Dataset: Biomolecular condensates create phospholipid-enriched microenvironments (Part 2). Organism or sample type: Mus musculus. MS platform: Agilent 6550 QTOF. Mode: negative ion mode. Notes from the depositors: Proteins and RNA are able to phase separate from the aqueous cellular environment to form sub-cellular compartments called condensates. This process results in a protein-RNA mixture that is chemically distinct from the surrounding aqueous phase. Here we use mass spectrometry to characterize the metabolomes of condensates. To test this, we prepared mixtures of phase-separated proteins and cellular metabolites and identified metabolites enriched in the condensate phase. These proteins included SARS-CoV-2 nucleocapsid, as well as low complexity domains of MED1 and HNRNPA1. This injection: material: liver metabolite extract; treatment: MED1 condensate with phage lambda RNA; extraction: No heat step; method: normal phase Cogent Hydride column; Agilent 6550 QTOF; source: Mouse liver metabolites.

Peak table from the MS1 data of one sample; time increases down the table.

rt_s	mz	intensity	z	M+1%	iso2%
1583	61.017	1.8e4	-	-	-
1583	746.852	1.8e4	-	-	-
1583	256.967	1.6e4	-	-	-
1583	238.995	1.1e4	-	-	-
1583	336.973	1.1e4	-	-	-
1583	434.948	1.0e4	-	-	-
1583	142.976	9.8e3	-	-	-
1583	532.925	6.3e3	-	-	-
1583	630.902	6.1e3	-	-	-
1583	128.998	5.6e3	-	-	-
1584	404.951	3.6e4	-	-	-
1584	980.016	1.6e4	-	-	-
1584	600.905	1.5e4	-	-	-
1584	368.996	1.3e4	-	-	-
1584	698.881	1.3e4	-	-	-
1584	796.859	1.2e4	-	-	-
1584	159.965	8.1e3	-	-	-
1584	406.950	8.1e3	-	-	-
1584	504.927	6.1e3	-	-	-
1584	602.904	5.7e3	-	-	-
1584	171.006	5.6e3	-	-	-
1584	73.029	5.6e3	-	-	-
1585	502.928	2.1e4	-	-	-
1587	103.024	2.2e4	-	-	-
1587	164.042	2.0e4	-	-	-
1587	159.066	5.8e3	-	-	-
1587	172.958	4.6e3	-	-	-
1588	42.002	2.4e4	-	-	-
1588	222.014	1.1e4	-	-	-
1588	486.956	6.1e3	-	-	-
1588	848.865	5.9e3	-	-	-
1588	810.908	5.1e3	-	-	-
1588	832.891	4.6e3	-	-	-
1588	203.034	4.2e3	-	-	-
1588	224.008	3.9e3	-	-	-
1589	162.044	1.9e4	-	-	-
1589	179.001	1.5e4	-	-	-
1589	343.056	1.1e4	-	-	-
1589	192.992	8.6e3	-	-	-
1589	178.005	7.2e3	-	-	-
1589	117.056	5.7e3	-	-	-
1589	405.954	4.9e3	-	-	-
1590	44.997	1.3e4	-	-	-
1590	164.986	1.2e4	-	-	-
1590	772.953	1.1e4	-	-	-
1590	188.023	6.9e3	-	-	-
1590	101.004	5.9e3	-	-	-
1590	774.952	5.2e3	-	-	-
1590	196.986	5.1e3	-	-	-
1590	205.052	4.5e3	-	-	-
1590	171.103	4.0e3	-	-	-
1591	147.031	1.5e4	-	-	-
1591	734.997	1.4e4	-	-	-
1591	368.000	9.7e3	-	-	-
1591	736.998	5.4e3	-	-	-
1592	697.041	2.3e4	-	-	-
1592	388.980	9.1e3	-	-	-
1592	72.993	6.6e3	-	-	-
1592	756.979	5.9e3	-	-	-
1592	161.047	5.4e3	-	-	-
1593	1027.087	6.9e3	-	-	-
1594	223.011	1.6e4	-	-	-
1594	171.071	6.9e3	-	-	-
1594	92.996	5.8e3	-	-	-
1595	153.015	1.0e4	-	-	-
1595	269.008	7.7e3	-	-	-
1595	312.021	7.2e3	-	-	-
1595	338.021	6.1e3	-	-	-
1596	699.040	7.3e3	-	-	-
1597	172.030	1.2e4	-	-	-
1597	661.086	9.6e3	-	-	-
1597	190.038	9.5e3	-	-	-
1597	719.023	8.7e3	-	-	-
1597	188.039	7.8e3	-	-	-
1597	113.989	7.6e3	-	-	-
1597	343.006	7.0e3	-	-	-
1597	278.997	6.8e3	-	-	-
1597	286.041	6.7e3	-	-	-
1597	225.003	6.3e3	-	-	-
1598	280.048	1.6e4	-	-	-
1598	277.999	7.9e3	-	-	-
1598	201.023	7.5e3	-	-	-
1599	358.997	8.6e3	-	-	-
1599	207.047	8.6e3	-	-	-
1599	152.019	7.5e3	-	-	-
1600	222.018	1.2e4	-	-	-
1601	660.089	1.3e4	-	-	-
1602	681.067	1.4e4	-	-	-
1603	386.086	7.1e3	-	-	-
1604	207.995	1.4e4	-	-	-
1604	989.131	1.3e4	-	-	-
1604	281.045	1.3e4	-	-	-
1604	358.038	7.9e3	-	-	-
1605	351.022	2.4e4	-	-	-
1605	176.999	1.2e4	-	-	-
1605	308.999	1.2e4	-	-	-
1606	212.981	1.2e4	-	-	-
1607	283.264	8.0e3	-	-	-
1608	34.968	9.2e3	-	-	-
1608	365.017	8.4e3	-	-	-
1609	234.026	1.7e4	-	-	-
1609	295.012	1.4e4	-	-	-
1610	209.992	9.4e3	-	-	-
1611	139.998	1.2e4	-	-	-
1611	323.004	1.0e4	-	-	-
1612	251.007	1.0e4	-	-	-
1612	953.177	1.0e4	-	-	-
1612	152.020	9.2e3	-	-	-
1612	357.039	8.7e3	-	-	-
1612	299.003	8.4e3	-	-	-
1613	332.042	2.0e4	-	-	-
1613	351.047	1.9e4	-	-	-
1613	326.989	1.3e4	-	-	-
1613	192.992	1.1e4	-	-	-
1614	234.045	1.9e4	-	-	-
1615	348.059	1.3e4	-	-	-
1615	201.023	8.4e3	-	-	-
1616	210.989	1.1e4	-	-	-
1616	87.008	1.1e4	-	-	-
1617	235.041	2.5e4	-	-	-
1617	88.988	8.2e3	-	-	-
1618	973.157	1.7e4	-	-	-
1618	952.179	1.3e4	-	-	-
1618	180.991	1.2e4	-	-	-
1619	287.037	1.7e4	-	-	-
1619	189.035	9.0e3	-	-	-
1620	278.048	9.6e3	-	-	-
1621	353.034	1.4e4	-	-	-
1621	253.999	1.0e4	-	-	-
1621	138.989	9.0e3	-	-	-
1623	339.019	1.5e4	-	-	-
1623	333.038	1.2e4	-	-	-
1623	320.061	9.0e3	-	-	-
1624	386.086	1.0e4	-	-	-
1625	189.021	1.2e4	-	-	-
1626	176.999	1.2e4	-	-	-
1627	196.027	9.7e3	-	-	-
1628	153.012	1.3e4	-	-	-
1630	674.041	1.6e4	-	-	-
1630	289.268	1.1e4	-	-	-
1631	279.049	1.4e4	-	-	-
1632	355.028	1.7e4	-	-	-
1633	215.067	1.1e4	-	-	-
1634	117.020	1.6e4	-	-	-
1635	190.020	1.4e4	-	-	-
1635	176.999	1.2e4	-	-	-
1636	298.006	9.9e3	-	-	-
1638	289.032	1.7e4	-	-	-
1641	197.023	1.3e4	-	-	-
1644	957.183	1.4e4	-	-	-
1647	294.984	1.2e4	-	-	-
1647	189.021	1.2e4	-	-	-
1647	290.034	1.1e4	-	-	-
1650	142.994	1.3e4	-	-	-
1654	215.042	1.3e4	-	-	-
1654	254.994	1.2e4	-	-	-
1655	153.014	1.4e4	-	-	-
1658	316.044	1.3e4	-	-	-
1661	120.035	1.5e4	-	-	-
1666	235.041	2.6e4	-	-	-
1672	235.039	2.2e4	-	-	-
1674	275.058	1.6e4	-	-	-
1680	142.994	1.3e4	-	-	-
1681	346.000	1.4e4	-	-	-
1681	316.045	1.4e4	-	-	-
1687	132.014	1.8e4	-	-	-
1688	659.083	1.5e4	-	-	-
1693	351.048	1.6e4	-	-	-
1697	287.037	1.6e4	-	-	-
1700	231.051	1.6e4	-	-	-
1701	276.995	1.6e4	-	-	-
1703	430.094	1.7e4	-	-	-
1703	226.995	1.4e4	-	-	-
1704	140.994	1.7e4	-	-	-
1705	162.044	1.4e4	-	-	-
1708	351.046	1.5e4	-	-	-
1709	234.026	1.7e4	-	-	-
1712	289.271	1.9e4	-	-	-
1719	407.091	1.5e4	-	-	-
1724	430.094	1.7e4	-	-	-
